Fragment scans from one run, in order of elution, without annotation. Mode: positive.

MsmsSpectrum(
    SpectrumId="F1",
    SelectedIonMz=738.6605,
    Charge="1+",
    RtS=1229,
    ions={465.337: 1.00, 577.437: 0.89, 439.326: 0.47, 721.443: 0.14, 464.416: 0.02, 576.787: 0.02}
)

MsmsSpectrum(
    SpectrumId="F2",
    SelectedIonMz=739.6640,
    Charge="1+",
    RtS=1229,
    ions={578.420: 1.00, 466.330: 0.80, 465.387: 0.54, 440.352: 0.41, 577.451: 0.28, 439.396: 0.27, 722.492: 0.15, 438.891: 0.02}
)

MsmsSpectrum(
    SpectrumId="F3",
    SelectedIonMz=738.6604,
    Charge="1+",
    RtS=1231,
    ions={465.307: 1.00, 577.449: 0.92, 439.313: 0.51, 721.442: 0.14, 576.689: 0.03, 464.460: 0.02}
)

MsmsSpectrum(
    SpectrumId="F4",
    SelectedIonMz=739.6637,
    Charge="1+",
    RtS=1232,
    ions={578.477: 1.00, 466.355: 0.75, 465.319: 0.46, 440.343: 0.38, 439.334: 0.27, 577.472: 0.25, 722.516: 0.17}
)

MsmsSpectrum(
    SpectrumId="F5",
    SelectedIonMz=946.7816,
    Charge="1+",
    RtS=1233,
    ions={600.480: 1.00, 929.650: 0.97, 601.464: 0.85, 928.693: 0.77, 599.532: 0.76, 648.478: 0.34, 649.434: 0.30, 647.482: 0.25, 624.479: 0.19, 625.460: 0.16}
)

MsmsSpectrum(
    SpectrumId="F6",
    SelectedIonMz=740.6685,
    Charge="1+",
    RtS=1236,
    ions={579.459: 1.00, 467.335: 0.67, 466.337: 0.66, 578.502: 0.49, 440.341: 0.36, 441.347: 0.29, 465.355: 0.24, 439.368: 0.20, 723.458: 0.19, 577.466: 0.11}
)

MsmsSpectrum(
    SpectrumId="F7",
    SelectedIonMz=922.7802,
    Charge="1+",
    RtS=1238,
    ions={904.657: 1.00, 576.456: 0.52, 575.476: 0.42, 600.467: 0.37, 905.648: 0.35, 624.449: 0.25, 599.466: 0.20, 623.424: 0.12, 601.427: 0.12, 574.500: 0.12}
)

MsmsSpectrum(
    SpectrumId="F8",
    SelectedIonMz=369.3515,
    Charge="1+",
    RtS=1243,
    ions={243.121: 1.00, 161.041: 0.70, 233.150: 0.69, 134.992: 0.62, 287.148: 0.56, 259.184: 0.55, 147.002: 0.55, 203.081: 0.55, 257.131: 0.52, 189.049: 0.49}
)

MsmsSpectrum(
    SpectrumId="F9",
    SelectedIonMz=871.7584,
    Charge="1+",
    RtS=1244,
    ions={854.527: 1.00, 853.538: 0.89, 573.436: 0.39, 599.445: 0.31, 574.528: 0.23, 575.472: 0.23, 597.416: 0.19, 600.489: 0.17, 576.467: 0.16, 598.443: 0.11}
)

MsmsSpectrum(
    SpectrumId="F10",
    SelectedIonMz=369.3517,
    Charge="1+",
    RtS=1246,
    ions={243.121: 1.00, 161.013: 0.74, 233.107: 0.67, 134.984: 0.65, 287.191: 0.59, 147.006: 0.58, 203.060: 0.57, 257.164: 0.53, 259.124: 0.50, 189.043: 0.49}
)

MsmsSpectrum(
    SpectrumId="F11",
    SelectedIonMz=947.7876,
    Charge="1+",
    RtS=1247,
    ions={930.591: 1.00, 601.466: 0.57, 602.454: 0.50, 600.491: 0.32, 650.402: 0.23, 929.607: 0.20, 649.479: 0.19, 599.500: 0.18, 648.462: 0.12, 625.505: 0.12}
)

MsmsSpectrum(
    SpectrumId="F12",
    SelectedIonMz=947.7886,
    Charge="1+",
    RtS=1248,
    ions={930.587: 1.00, 601.461: 0.72, 602.476: 0.51, 929.540: 0.41, 600.472: 0.37, 649.461: 0.25, 650.472: 0.25, 599.476: 0.24, 625.524: 0.16, 648.462: 0.13}
)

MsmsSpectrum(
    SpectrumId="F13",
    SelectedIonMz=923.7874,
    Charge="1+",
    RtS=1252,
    ions={905.590: 1.00, 906.526: 0.71, 601.456: 0.49, 577.499: 0.25, 575.448: 0.25, 625.507: 0.24, 600.483: 0.22, 576.444: 0.21, 602.447: 0.20, 649.518: 0.14}
)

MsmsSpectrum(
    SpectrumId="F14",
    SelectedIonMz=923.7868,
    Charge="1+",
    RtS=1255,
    ions={905.577: 1.00, 906.572: 0.71, 601.467: 0.45, 577.464: 0.29, 625.473: 0.26, 576.418: 0.23, 575.446: 0.21, 600.501: 0.21, 602.486: 0.18, 624.457: 0.15}
)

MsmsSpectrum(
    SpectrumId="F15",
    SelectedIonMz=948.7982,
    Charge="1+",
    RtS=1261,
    ions={930.604: 1.00, 931.633: 0.85, 602.475: 0.73, 601.491: 0.54, 600.499: 0.31, 650.442: 0.30, 603.472: 0.22, 649.466: 0.22, 648.462: 0.17, 599.452: 0.17}
)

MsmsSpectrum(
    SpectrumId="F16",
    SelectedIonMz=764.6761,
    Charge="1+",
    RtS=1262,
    ions={603.417: 1.00, 463.319: 0.75, 467.333: 0.66, 465.339: 0.45, 747.456: 0.15, 491.343: 0.14, 575.460: 0.11, 263.118: 0.06, 577.379: 0.02}
)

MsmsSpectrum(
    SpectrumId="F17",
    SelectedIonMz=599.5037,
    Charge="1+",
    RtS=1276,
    ions={319.201: 1.00, 263.129: 0.73, 313.190: 0.57, 337.232: 0.53, 245.110: 0.31, 339.198: 0.28, 525.421: 0.27, 175.073: 0.24, 317.204: 0.20, 162.992: 0.19}
)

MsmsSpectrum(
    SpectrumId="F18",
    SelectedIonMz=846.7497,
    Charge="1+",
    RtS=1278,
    ions={829.598: 1.00, 573.429: 0.79, 575.443: 0.75, 549.431: 0.57, 574.491: 0.30, 828.640: 0.28, 547.423: 0.24, 601.449: 0.22, 548.415: 0.17, 811.671: 0.15}
)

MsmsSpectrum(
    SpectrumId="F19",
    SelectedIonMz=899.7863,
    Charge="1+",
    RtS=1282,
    ions={881.672: 1.00, 882.660: 0.66, 601.460: 0.40, 600.501: 0.26, 599.481: 0.26, 602.471: 0.22, 577.385: 0.08, 863.661: 0.07, 576.456: 0.07, 603.486: 0.06}
)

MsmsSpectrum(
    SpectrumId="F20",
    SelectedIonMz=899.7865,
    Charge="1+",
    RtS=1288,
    ions={882.618: 1.00, 881.663: 0.86, 601.473: 0.39, 599.508: 0.33, 602.478: 0.29, 600.483: 0.26, 577.407: 0.11, 603.496: 0.09, 576.449: 0.08, 863.616: 0.07}
)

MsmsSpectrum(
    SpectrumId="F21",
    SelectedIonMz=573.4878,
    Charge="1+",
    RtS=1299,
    ions={313.231: 1.00, 319.160: 0.90, 237.115: 0.68, 263.125: 0.61, 337.189: 0.48, 311.216: 0.41, 317.231: 0.38, 499.441: 0.36, 219.127: 0.27, 163.095: 0.26}
)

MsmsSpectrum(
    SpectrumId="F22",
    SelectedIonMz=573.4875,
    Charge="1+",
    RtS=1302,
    ions={313.186: 1.00, 319.159: 0.83, 237.139: 0.66, 263.119: 0.56, 337.224: 0.44, 311.193: 0.37, 317.207: 0.32, 245.182: 0.31, 219.099: 0.26, 163.000: 0.24}
)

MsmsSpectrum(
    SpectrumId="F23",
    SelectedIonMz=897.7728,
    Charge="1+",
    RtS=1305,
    ions={879.622: 1.00, 599.451: 0.36, 575.440: 0.32, 880.636: 0.30, 597.431: 0.10, 600.465: 0.10, 601.468: 0.08, 623.425: 0.08, 576.473: 0.06, 861.617: 0.06}
)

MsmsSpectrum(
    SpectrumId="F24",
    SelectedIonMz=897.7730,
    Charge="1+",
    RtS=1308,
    ions={879.613: 1.00, 880.595: 0.56, 599.438: 0.41, 575.453: 0.41, 600.474: 0.14, 597.443: 0.13, 576.467: 0.13, 623.427: 0.10, 601.444: 0.09, 861.589: 0.08}
)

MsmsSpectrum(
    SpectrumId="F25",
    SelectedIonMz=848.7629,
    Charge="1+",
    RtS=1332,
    ions={574.488: 1.00, 576.463: 0.82, 830.575: 0.80, 575.468: 0.62, 550.438: 0.56, 573.485: 0.44, 549.464: 0.37, 548.465: 0.23, 602.469: 0.22, 577.426: 0.17}
)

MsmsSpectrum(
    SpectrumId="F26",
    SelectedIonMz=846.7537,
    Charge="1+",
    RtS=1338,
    ions={573.442: 1.00, 575.463: 0.73, 549.397: 0.58, 829.498: 0.53, 601.435: 0.22, 547.348: 0.20, 811.658: 0.07, 577.357: 0.05, 551.396: 0.03}
)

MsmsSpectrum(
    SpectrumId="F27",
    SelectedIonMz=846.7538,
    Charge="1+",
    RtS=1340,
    ions={573.441: 1.00, 575.443: 0.76, 829.582: 0.53, 549.437: 0.49, 601.430: 0.17, 547.395: 0.17, 811.545: 0.08, 577.358: 0.07, 828.752: 0.04, 313.158: 0.02}
)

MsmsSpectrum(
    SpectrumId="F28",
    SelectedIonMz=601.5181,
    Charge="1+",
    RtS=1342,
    ions={319.195: 1.00, 265.161: 0.75, 263.162: 0.69, 339.238: 0.39, 527.422: 0.37, 320.174: 0.35, 245.144: 0.34, 163.015: 0.28, 247.181: 0.25, 148.990: 0.25}
)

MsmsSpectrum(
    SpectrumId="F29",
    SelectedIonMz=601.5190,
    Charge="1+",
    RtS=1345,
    ions={319.211: 1.00, 263.170: 0.77, 265.188: 0.75, 527.412: 0.42, 339.249: 0.41, 245.176: 0.36, 163.003: 0.32, 320.210: 0.30, 337.231: 0.27, 247.148: 0.24}
)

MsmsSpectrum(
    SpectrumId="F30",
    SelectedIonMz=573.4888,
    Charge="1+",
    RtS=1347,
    ions={319.205: 1.00, 313.199: 0.62, 237.149: 0.55, 263.168: 0.52, 311.270: 0.45, 337.208: 0.42, 317.172: 0.36, 245.111: 0.29, 219.065: 0.26, 163.023: 0.26}
)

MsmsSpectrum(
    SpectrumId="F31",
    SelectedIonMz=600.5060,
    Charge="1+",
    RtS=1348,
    ions={319.217: 1.00, 263.163: 0.62, 245.133: 0.37, 320.215: 0.34, 337.219: 0.32, 525.408: 0.24, 175.064: 0.21, 264.141: 0.19, 526.445: 0.19, 317.216: 0.18}
)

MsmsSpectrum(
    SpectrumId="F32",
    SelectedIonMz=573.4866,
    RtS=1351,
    ions={319.218: 1.00, 237.103: 0.66, 263.135: 0.62, 313.197: 0.57, 337.215: 0.50, 499.416: 0.43, 311.159: 0.40, 317.165: 0.36, 219.066: 0.30, 245.156: 0.30}
)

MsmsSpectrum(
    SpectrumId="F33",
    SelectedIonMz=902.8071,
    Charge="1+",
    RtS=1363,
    ions={885.630: 1.00, 602.465: 0.51, 603.390: 0.46, 601.495: 0.15, 605.431: 0.14, 646.742: 0.14, 629.560: 0.13, 604.604: 0.11, 646.233: 0.08, 598.571: 0.07}
)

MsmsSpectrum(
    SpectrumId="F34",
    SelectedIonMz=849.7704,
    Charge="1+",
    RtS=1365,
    ions={575.478: 1.00, 576.465: 0.71, 577.432: 0.42, 549.461: 0.39, 551.440: 0.34, 578.478: 0.27, 550.478: 0.26, 552.417: 0.18, 832.530: 0.17, 831.516: 0.16}
)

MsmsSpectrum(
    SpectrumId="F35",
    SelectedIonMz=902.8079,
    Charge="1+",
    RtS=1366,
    ions={885.609: 1.00, 602.501: 0.56, 603.434: 0.56, 605.524: 0.27, 601.409: 0.22, 604.422: 0.17, 629.525: 0.10, 867.479: 0.08, 884.691: 0.08, 646.387: 0.05}
)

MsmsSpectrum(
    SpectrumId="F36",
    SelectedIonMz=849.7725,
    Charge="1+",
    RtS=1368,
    ions={575.459: 1.00, 576.461: 0.95, 549.448: 0.42, 550.437: 0.35, 578.454: 0.35, 577.441: 0.35, 551.484: 0.29, 552.422: 0.22, 832.550: 0.15, 831.545: 0.10}
)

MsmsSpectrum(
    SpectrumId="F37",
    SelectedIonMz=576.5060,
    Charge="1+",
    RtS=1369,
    ions={319.201: 1.00, 263.166: 0.81, 320.226: 0.38, 313.194: 0.37, 245.157: 0.29, 239.034: 0.27, 264.126: 0.26, 501.408: 0.24, 163.003: 0.23, 135.011: 0.23}
)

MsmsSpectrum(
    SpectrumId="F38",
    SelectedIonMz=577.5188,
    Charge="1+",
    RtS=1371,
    ions={265.180: 1.00, 239.000: 0.25, 247.142: 0.21, 313.217: 0.19, 321.205: 0.19, 320.232: 0.18, 319.187: 0.13, 149.000: 0.13, 134.973: 0.12, 503.481: 0.12}
)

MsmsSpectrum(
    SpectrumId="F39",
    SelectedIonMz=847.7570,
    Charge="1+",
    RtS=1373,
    ions={574.426: 1.00, 573.411: 0.87, 830.562: 0.80, 576.438: 0.69, 575.472: 0.65, 549.511: 0.57, 550.490: 0.48, 829.661: 0.35, 547.437: 0.19, 548.451: 0.19}
)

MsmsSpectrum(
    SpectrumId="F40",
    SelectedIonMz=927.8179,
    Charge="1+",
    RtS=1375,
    ions={910.586: 1.00, 628.496: 0.19, 627.579: 0.14, 599.324: 0.09, 578.583: 0.09, 630.436: 0.09, 629.298: 0.08, 600.515: 0.08, 604.497: 0.07, 909.606: 0.07}
)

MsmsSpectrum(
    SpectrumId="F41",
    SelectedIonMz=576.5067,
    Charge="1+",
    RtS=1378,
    ions={319.186: 1.00, 263.139: 0.60, 313.196: 0.36, 320.221: 0.35, 245.171: 0.28, 239.092: 0.25, 264.154: 0.23, 237.118: 0.23, 501.447: 0.22, 265.194: 0.21}
)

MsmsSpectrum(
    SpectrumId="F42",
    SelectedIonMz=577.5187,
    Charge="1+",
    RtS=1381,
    ions={265.162: 1.00, 239.079: 0.42, 247.148: 0.30, 313.180: 0.27, 503.346: 0.20, 321.211: 0.17, 134.959: 0.16, 149.018: 0.15, 165.038: 0.14, 320.223: 0.14}
)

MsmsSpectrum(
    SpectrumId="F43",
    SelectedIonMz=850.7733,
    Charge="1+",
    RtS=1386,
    ions={576.412: 1.00, 575.442: 0.42, 577.478: 0.35, 578.450: 0.34, 550.434: 0.34, 552.473: 0.30, 551.501: 0.21, 549.456: 0.18, 832.540: 0.16, 579.449: 0.06}
)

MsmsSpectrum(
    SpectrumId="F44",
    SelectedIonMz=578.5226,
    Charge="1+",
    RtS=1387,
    ions={265.179: 1.00, 266.185: 0.33, 239.049: 0.31, 247.146: 0.30, 321.230: 0.18, 313.227: 0.14, 135.079: 0.12, 149.013: 0.12, 503.416: 0.11, 151.025: 0.09}
)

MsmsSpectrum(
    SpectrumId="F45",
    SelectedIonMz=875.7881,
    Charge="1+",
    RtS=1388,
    ions={601.393: 1.00, 575.439: 0.65, 577.472: 0.53, 857.593: 0.51, 602.482: 0.10, 839.650: 0.08, 576.415: 0.08, 603.500: 0.07, 858.635: 0.07, 578.450: 0.04}
)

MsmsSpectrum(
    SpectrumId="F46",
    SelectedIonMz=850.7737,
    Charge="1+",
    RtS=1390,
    ions={576.454: 1.00, 575.441: 0.42, 550.431: 0.35, 578.448: 0.34, 577.463: 0.31, 552.435: 0.29, 551.480: 0.20, 549.377: 0.17, 832.485: 0.16, 579.502: 0.05}
)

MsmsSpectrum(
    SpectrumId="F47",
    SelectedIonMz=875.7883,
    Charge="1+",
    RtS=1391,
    ions={601.430: 1.00, 575.463: 0.66, 577.462: 0.52, 857.572: 0.49, 602.474: 0.09, 839.634: 0.08, 603.492: 0.07, 858.602: 0.06, 576.498: 0.06, 578.493: 0.05}
)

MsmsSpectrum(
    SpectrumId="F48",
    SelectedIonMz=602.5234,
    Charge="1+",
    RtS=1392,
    ions={319.174: 1.00, 265.169: 0.77, 263.107: 0.65, 339.248: 0.32, 320.242: 0.30, 245.145: 0.30, 162.994: 0.25, 527.460: 0.23, 175.027: 0.22, 247.179: 0.21}
)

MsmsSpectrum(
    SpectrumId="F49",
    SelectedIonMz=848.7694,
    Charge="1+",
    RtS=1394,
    ions={575.459: 1.00, 549.430: 0.39, 577.440: 0.34, 551.419: 0.26, 831.535: 0.13, 603.433: 0.04, 574.516: 0.04, 576.464: 0.03}
)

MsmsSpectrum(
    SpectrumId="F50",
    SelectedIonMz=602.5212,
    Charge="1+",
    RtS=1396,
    ions={319.196: 1.00, 265.218: 0.86, 263.150: 0.66, 339.222: 0.36, 320.220: 0.31, 245.169: 0.27, 162.999: 0.25, 266.169: 0.25, 527.438: 0.24, 149.011: 0.23}
)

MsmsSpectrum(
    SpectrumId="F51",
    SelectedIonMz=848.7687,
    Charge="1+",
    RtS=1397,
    ions={575.435: 1.00, 549.426: 0.37, 577.423: 0.36, 551.450: 0.31, 831.511: 0.11, 603.422: 0.04, 576.461: 0.03, 574.434: 0.03, 313.294: 0.02, 830.459: 0.02}
)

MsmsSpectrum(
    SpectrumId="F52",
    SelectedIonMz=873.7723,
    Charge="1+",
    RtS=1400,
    ions={856.562: 1.00, 576.519: 0.47, 600.358: 0.37, 575.593: 0.15, 602.461: 0.13, 838.765: 0.10, 599.484: 0.06, 574.561: 0.06, 601.561: 0.05, 578.533: 0.04}
)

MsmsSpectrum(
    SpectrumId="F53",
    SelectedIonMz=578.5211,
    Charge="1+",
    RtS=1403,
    ions={265.164: 1.00, 266.183: 0.31, 239.010: 0.31, 247.196: 0.26, 313.211: 0.19, 321.199: 0.17, 503.430: 0.13, 134.972: 0.13, 149.001: 0.11, 504.427: 0.10}
)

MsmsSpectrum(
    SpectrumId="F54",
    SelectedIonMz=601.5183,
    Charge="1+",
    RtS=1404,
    ions={319.160: 1.00, 265.176: 0.73, 263.148: 0.61, 339.248: 0.46, 527.466: 0.30, 245.134: 0.27, 545.455: 0.21, 337.204: 0.21, 247.183: 0.21, 148.988: 0.18}
)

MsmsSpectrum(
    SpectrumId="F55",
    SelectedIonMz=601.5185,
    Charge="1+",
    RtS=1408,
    ions={319.179: 1.00, 265.173: 0.77, 263.128: 0.63, 339.211: 0.49, 527.408: 0.34, 245.162: 0.33, 337.257: 0.27, 545.389: 0.23, 247.172: 0.22, 149.038: 0.20}
)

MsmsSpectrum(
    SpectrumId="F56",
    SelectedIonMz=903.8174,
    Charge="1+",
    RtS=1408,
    ions={604.465: 1.00, 886.622: 0.97, 603.506: 0.88, 602.470: 0.42, 605.468: 0.30, 606.486: 0.23, 630.471: 0.23, 885.677: 0.22, 868.746: 0.19, 629.387: 0.18}
)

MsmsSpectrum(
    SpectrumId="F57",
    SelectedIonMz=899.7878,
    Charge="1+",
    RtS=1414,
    ions={882.617: 1.00, 578.482: 0.33, 602.441: 0.30, 600.381: 0.27, 577.436: 0.23, 599.433: 0.19, 601.401: 0.14, 576.476: 0.09, 626.521: 0.09, 881.729: 0.07}
)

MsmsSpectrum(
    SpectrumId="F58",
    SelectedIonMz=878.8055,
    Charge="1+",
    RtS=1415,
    ions={579.470: 1.00, 578.483: 0.89, 605.503: 0.68, 604.566: 0.64, 861.537: 0.53, 577.448: 0.32, 603.491: 0.19, 581.649: 0.07, 580.399: 0.06, 576.458: 0.06}
)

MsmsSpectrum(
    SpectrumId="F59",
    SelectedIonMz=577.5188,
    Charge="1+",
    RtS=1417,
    ions={265.175: 1.00, 239.070: 0.31, 313.263: 0.27, 247.122: 0.24, 321.177: 0.16, 148.970: 0.15, 503.400: 0.12, 134.965: 0.12, 151.002: 0.09, 164.992: 0.08}
)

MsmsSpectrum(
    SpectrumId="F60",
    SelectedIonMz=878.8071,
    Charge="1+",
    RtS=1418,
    ions={578.493: 1.00, 579.446: 0.94, 605.477: 0.66, 604.485: 0.59, 861.548: 0.44, 577.489: 0.36, 603.539: 0.18, 576.483: 0.07, 580.403: 0.06, 581.630: 0.03}
)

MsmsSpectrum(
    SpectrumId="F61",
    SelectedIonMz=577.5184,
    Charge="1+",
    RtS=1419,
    ions={265.169: 1.00, 239.046: 0.28, 247.163: 0.26, 313.156: 0.25, 321.253: 0.21, 503.332: 0.18, 163.020: 0.11, 135.072: 0.11, 149.063: 0.09, 165.019: 0.08}
)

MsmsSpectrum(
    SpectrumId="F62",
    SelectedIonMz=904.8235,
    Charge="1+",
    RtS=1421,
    ions={605.477: 1.00, 604.487: 0.90, 887.644: 0.80, 603.451: 0.60, 631.565: 0.37, 630.539: 0.26, 602.495: 0.24, 607.599: 0.22, 577.509: 0.19, 606.505: 0.18}
)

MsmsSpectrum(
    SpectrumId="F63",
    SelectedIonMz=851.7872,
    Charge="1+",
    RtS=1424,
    ions={577.434: 1.00, 551.447: 0.38, 578.457: 0.34, 552.461: 0.14, 576.499: 0.08, 833.511: 0.07, 579.510: 0.05, 550.503: 0.04, 834.684: 0.03, 553.478: 0.03}
)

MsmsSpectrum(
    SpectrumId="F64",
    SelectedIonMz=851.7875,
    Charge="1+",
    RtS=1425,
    ions={577.442: 1.00, 551.423: 0.38, 578.408: 0.14, 576.485: 0.07, 833.494: 0.07, 552.445: 0.07, 579.490: 0.04, 549.478: 0.03, 550.465: 0.02}
)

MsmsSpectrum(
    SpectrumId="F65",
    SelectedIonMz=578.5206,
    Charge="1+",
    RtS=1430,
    ions={265.163: 1.00, 266.192: 0.30, 239.047: 0.29, 247.189: 0.28, 313.209: 0.17, 134.981: 0.14, 321.194: 0.13, 149.023: 0.11, 314.231: 0.08, 240.095: 0.08}
)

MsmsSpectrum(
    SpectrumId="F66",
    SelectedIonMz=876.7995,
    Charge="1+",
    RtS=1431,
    ions={577.447: 1.00, 603.490: 0.60, 602.492: 0.38, 858.660: 0.27, 576.474: 0.26, 859.608: 0.21, 578.426: 0.19, 601.527: 0.17, 575.470: 0.16, 579.456: 0.06}
)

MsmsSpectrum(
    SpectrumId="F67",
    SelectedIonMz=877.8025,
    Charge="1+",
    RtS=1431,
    ions={577.434: 1.00, 603.479: 0.66, 859.578: 0.21, 578.448: 0.08, 579.483: 0.06, 575.453: 0.05, 604.492: 0.05, 602.501: 0.05, 576.456: 0.03}
)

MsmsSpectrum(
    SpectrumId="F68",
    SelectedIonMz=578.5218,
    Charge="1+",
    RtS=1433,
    ions={265.205: 1.00, 266.204: 0.40, 239.053: 0.30, 247.170: 0.28, 313.206: 0.17, 321.223: 0.14, 134.985: 0.12, 148.996: 0.11, 314.215: 0.11, 248.214: 0.10}
)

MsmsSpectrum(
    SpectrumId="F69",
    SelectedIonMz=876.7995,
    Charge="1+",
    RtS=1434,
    ions={577.433: 1.00, 603.456: 0.60, 602.513: 0.35, 858.605: 0.26, 576.525: 0.22, 859.635: 0.20, 578.479: 0.17, 575.511: 0.16, 601.502: 0.15, 579.515: 0.06}
)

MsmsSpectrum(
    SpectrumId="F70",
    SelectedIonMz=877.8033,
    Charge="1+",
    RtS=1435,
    ions={577.439: 1.00, 603.438: 0.69, 859.604: 0.19, 578.477: 0.12, 604.443: 0.07, 579.472: 0.06, 575.459: 0.06, 602.430: 0.04, 860.601: 0.03, 576.438: 0.03}
)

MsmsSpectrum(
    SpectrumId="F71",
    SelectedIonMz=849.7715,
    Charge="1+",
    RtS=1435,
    ions={575.464: 1.00, 576.450: 0.75, 549.472: 0.33, 577.484: 0.33, 551.446: 0.30, 550.462: 0.25, 578.445: 0.24, 552.434: 0.23, 832.511: 0.11, 831.620: 0.08}
)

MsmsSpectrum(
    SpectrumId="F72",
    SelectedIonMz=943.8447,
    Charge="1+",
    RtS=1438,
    ions={577.550: 1.00, 603.568: 0.90, 897.728: 0.70, 687.574: 0.22, 926.776: 0.19, 615.540: 0.18, 602.461: 0.17, 264.276: 0.13, 915.598: 0.11, 759.593: 0.11}
)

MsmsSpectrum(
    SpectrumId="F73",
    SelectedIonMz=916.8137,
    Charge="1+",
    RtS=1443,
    ions={899.756: 1.00, 617.571: 0.64, 619.596: 0.44, 631.716: 0.28, 880.883: 0.22, 578.589: 0.17, 603.354: 0.17, 601.451: 0.13, 643.685: 0.12, 658.440: 0.11}
)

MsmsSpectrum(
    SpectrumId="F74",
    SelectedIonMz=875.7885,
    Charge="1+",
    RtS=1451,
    ions={601.400: 1.00, 602.515: 0.95, 578.500: 0.91, 575.567: 0.66, 577.427: 0.49, 858.757: 0.41, 858.015: 0.29, 576.709: 0.20, 592.569: 0.10, 262.975: 0.10}
)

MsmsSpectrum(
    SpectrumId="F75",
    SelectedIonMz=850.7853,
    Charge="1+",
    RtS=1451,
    ions={577.399: 1.00, 551.440: 0.44, 833.840: 0.10, 833.160: 0.05}
)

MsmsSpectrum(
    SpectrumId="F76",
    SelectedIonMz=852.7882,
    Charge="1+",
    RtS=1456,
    ions={579.455: 1.00, 578.444: 1.00, 553.443: 0.48, 552.448: 0.42, 577.428: 0.31, 551.447: 0.19, 835.527: 0.13}
)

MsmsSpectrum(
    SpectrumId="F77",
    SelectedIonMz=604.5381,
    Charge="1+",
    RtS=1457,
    ions={265.164: 1.00, 247.162: 0.27, 266.152: 0.27, 339.241: 0.19, 321.207: 0.16, 529.441: 0.13, 149.007: 0.12, 248.175: 0.10, 340.262: 0.08, 163.009: 0.08}
)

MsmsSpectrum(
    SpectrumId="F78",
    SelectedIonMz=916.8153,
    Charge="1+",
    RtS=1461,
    ions={899.797: 1.00, 617.613: 0.71, 619.573: 0.48, 601.438: 0.39, 589.454: 0.35, 603.486: 0.28, 629.624: 0.21, 643.586: 0.15, 573.330: 0.13, 575.466: 0.13}
)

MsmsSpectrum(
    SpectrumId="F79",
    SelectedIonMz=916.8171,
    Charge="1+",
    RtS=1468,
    ions={617.501: 1.00, 643.391: 0.52, 601.530: 0.34, 615.713: 0.31, 589.652: 0.26, 899.705: 0.24, 591.321: 0.18, 586.777: 0.18, 619.551: 0.18, 603.389: 0.17}
)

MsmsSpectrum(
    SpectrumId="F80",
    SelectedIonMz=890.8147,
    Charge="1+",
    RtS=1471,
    ions={592.548: 1.00, 604.409: 0.75, 591.255: 0.65, 617.463: 0.49, 577.479: 0.41, 618.683: 0.39, 874.713: 0.25, 578.133: 0.21, 603.667: 0.20, 603.113: 0.19}
)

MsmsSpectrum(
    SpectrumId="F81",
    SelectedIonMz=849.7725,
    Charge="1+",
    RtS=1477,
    ions={576.469: 1.00, 575.471: 0.56, 550.434: 0.29, 552.393: 0.29, 578.425: 0.27, 577.469: 0.22, 549.423: 0.21, 551.457: 0.19, 832.577: 0.17, 604.503: 0.04}
)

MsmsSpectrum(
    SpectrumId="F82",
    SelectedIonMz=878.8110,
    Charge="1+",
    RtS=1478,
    ions={578.453: 1.00, 604.469: 0.74, 577.464: 0.64, 603.474: 0.35, 860.582: 0.26, 579.491: 0.15, 605.500: 0.10, 576.448: 0.08, 580.485: 0.05, 575.433: 0.03}
)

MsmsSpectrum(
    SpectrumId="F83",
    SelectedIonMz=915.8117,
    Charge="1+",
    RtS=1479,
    ions={898.557: 1.00, 602.485: 0.93, 658.559: 0.59, 575.613: 0.53, 577.577: 0.43, 601.534: 0.43, 603.458: 0.38, 659.599: 0.37, 616.505: 0.35, 631.615: 0.33}
)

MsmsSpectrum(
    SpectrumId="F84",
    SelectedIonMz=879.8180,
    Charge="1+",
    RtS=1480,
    ions={605.493: 1.00, 579.525: 0.97, 577.462: 0.79, 578.508: 0.65, 604.493: 0.34, 861.513: 0.26, 606.454: 0.16, 580.530: 0.15, 597.402: 0.10, 603.456: 0.10}
)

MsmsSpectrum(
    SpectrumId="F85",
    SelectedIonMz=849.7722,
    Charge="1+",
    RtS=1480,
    ions={576.439: 1.00, 575.475: 0.68, 578.467: 0.36, 552.428: 0.32, 550.447: 0.29, 549.476: 0.26, 551.475: 0.22, 577.496: 0.21, 832.492: 0.14, 604.594: 0.05}
)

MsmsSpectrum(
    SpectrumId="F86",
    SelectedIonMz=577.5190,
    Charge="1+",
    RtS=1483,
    ions={265.168: 1.00, 239.077: 0.32, 247.160: 0.32, 313.193: 0.20, 148.982: 0.13, 134.976: 0.13, 321.335: 0.13, 503.446: 0.13, 165.010: 0.08, 150.952: 0.07}
)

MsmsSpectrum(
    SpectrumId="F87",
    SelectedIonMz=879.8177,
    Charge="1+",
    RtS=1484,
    ions={605.491: 1.00, 579.484: 0.87, 577.445: 0.73, 578.488: 0.50, 604.540: 0.27, 861.547: 0.26, 606.457: 0.07, 580.461: 0.06, 603.512: 0.06, 623.416: 0.06}
)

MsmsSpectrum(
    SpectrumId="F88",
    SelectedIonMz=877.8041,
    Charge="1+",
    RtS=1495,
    ions={577.435: 1.00, 603.457: 0.63, 578.465: 0.36, 604.465: 0.22, 859.570: 0.15, 860.528: 0.11, 579.490: 0.07, 575.450: 0.06, 576.468: 0.05, 602.503: 0.04}
)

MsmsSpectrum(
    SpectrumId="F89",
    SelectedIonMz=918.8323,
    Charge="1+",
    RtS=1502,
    ions={619.576: 1.00, 645.615: 0.41, 577.432: 0.36, 621.672: 0.36, 603.332: 0.34, 631.511: 0.19, 589.450: 0.19, 901.722: 0.18, 591.424: 0.15, 578.448: 0.12}
)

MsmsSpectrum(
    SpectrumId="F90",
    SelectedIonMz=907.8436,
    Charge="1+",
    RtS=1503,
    ions={625.469: 1.00, 651.423: 0.33, 607.500: 0.30, 634.540: 0.26, 633.486: 0.21, 603.369: 0.21, 623.486: 0.20, 597.452: 0.20, 627.590: 0.20, 578.444: 0.19}
)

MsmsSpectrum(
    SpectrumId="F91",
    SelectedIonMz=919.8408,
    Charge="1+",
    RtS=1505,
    ions={620.407: 1.00, 646.595: 0.24, 592.563: 0.23, 902.495: 0.19, 575.407: 0.16, 639.414: 0.12, 590.417: 0.10, 603.410: 0.09, 621.501: 0.08, 617.592: 0.07}
)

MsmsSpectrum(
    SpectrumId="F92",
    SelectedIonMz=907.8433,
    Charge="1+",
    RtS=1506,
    ions={625.436: 1.00, 634.470: 0.35, 633.583: 0.29, 608.468: 0.29, 623.522: 0.25, 651.452: 0.23, 603.523: 0.22, 605.435: 0.22, 578.456: 0.22, 607.552: 0.21}
)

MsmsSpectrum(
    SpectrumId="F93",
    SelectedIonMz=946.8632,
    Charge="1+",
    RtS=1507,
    ions={929.670: 1.00, 601.567: 0.56, 649.535: 0.46, 625.610: 0.35, 647.557: 0.29, 606.552: 0.18, 918.737: 0.17, 599.580: 0.16, 900.669: 0.16, 673.460: 0.15}
)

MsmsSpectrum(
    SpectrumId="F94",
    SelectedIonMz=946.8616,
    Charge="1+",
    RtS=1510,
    ions={929.557: 1.00, 601.522: 0.98, 647.587: 0.47, 649.636: 0.33, 900.794: 0.31, 928.719: 0.20, 578.732: 0.19, 918.268: 0.18, 674.503: 0.14, 606.586: 0.12}
)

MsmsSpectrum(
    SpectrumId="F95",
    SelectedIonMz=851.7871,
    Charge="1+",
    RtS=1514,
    ions={577.448: 1.00, 578.462: 0.83, 551.479: 0.43, 552.434: 0.34, 834.571: 0.07, 833.551: 0.05, 550.450: 0.03, 549.448: 0.02, 576.501: 0.02}
)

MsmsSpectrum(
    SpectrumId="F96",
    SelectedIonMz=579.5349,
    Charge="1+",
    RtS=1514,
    ions={253.066: 1.00, 265.187: 0.52, 266.191: 0.46, 239.076: 0.27, 136.973: 0.20, 247.144: 0.18, 267.166: 0.17, 150.959: 0.16, 235.111: 0.16, 248.118: 0.14}
)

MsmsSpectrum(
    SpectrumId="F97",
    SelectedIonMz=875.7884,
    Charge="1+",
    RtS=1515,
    ions={602.480: 1.00, 576.488: 0.60, 816.210: 0.35, 858.436: 0.28, 604.639: 0.19, 575.595: 0.18, 392.134: 0.15, 313.322: 0.14, 858.991: 0.13, 857.523: 0.12}
)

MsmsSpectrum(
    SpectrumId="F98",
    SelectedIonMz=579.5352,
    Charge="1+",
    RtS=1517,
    ions={253.116: 1.00, 265.173: 0.52, 266.191: 0.48, 239.082: 0.26, 150.981: 0.20, 165.019: 0.19, 235.100: 0.19, 136.947: 0.19, 240.120: 0.17, 267.131: 0.16}
)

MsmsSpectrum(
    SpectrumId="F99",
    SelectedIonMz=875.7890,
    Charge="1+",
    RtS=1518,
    ions={602.569: 1.00, 858.559: 0.87, 575.575: 0.41, 576.659: 0.28, 619.643: 0.23, 578.356: 0.18, 601.366: 0.14, 520.549: 0.06, 577.527: 0.06, 604.523: 0.06}
)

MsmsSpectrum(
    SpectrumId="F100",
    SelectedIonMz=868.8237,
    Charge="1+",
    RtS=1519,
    ions={580.476: 1.00, 579.506: 0.43, 581.474: 0.39}
)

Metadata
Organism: Mus musculus
Acquired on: LTQ-FT Thermo Scientific
Run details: treatment: fed normal chow diet; method: phospholipid positive mode LC-MS, FT-ICR; genotype: wild type; material: hepatocyte lipid droplets
Dataset: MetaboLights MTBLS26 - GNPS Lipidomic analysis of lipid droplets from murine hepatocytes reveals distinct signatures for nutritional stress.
